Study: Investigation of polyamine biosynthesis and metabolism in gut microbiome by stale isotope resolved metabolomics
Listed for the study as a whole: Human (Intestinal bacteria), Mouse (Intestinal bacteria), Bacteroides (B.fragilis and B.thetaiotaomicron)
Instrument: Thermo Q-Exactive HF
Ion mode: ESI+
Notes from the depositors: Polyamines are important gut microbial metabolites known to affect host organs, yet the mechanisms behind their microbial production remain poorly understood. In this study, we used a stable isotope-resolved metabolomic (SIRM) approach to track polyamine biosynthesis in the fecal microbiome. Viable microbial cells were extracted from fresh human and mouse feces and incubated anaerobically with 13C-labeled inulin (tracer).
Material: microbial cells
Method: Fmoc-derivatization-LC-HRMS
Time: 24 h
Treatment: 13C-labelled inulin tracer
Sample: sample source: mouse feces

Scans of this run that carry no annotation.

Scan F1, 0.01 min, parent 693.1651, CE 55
54.054:68 54.980:69 63.066:71 81.104:100 177.968:92 180.779:74 228.768:94 391.184:98 523.103:84 671.185:83

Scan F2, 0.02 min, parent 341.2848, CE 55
57.859:85 64.677:100 69.558:92 72.011:92 72.502:82 77.613:96 85.126:96 141.417:95 159.450:99 167.528:91

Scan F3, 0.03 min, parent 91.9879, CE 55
55.416:86 59.314:92 66.100:96 75.672:100

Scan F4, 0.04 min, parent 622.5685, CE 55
61.930:89 72.053:96 75.932:80 185.892:93 193.857:79 199.162:82 204.049:83 547.451:100

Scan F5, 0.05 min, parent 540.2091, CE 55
62.923:79 125.087:83 142.157:85 260.299:94 352.108:100

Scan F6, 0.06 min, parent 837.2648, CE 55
63.003:81 118.967:88 295.297:95 312.048:98 378.392:89 393.414:91 467.832:82 483.254:100 502.476:92 601.618:90

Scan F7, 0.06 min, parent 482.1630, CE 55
66.913:75 88.067:80 98.868:73 111.067:100 138.014:82 180.091:90 213.777:84 221.920:85 276.080:98 350.697:81

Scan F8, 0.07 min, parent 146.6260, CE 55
64.082:77 71.691:82 71.695:80 78.955:88 81.248:79 92.145:90 95.258:77 100.625:100 101.650:90 103.628:88 142.593:98

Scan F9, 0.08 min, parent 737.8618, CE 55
73.048:100 117.089:84 140.144:90 168.812:96 299.815:84 561.106:99

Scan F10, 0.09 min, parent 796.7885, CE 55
70.153:69 72.300:71 74.349:79 84.372:93 84.493:92 275.437:82 411.664:84 469.403:100

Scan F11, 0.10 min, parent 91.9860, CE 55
52.341:84 59.056:100 73.658:88

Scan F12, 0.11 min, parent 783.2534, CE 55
62.506:100 63.441:67 67.880:67 69.979:77 126.248:80 133.317:76 135.624:78 156.502:74 221.177:73 343.494:75
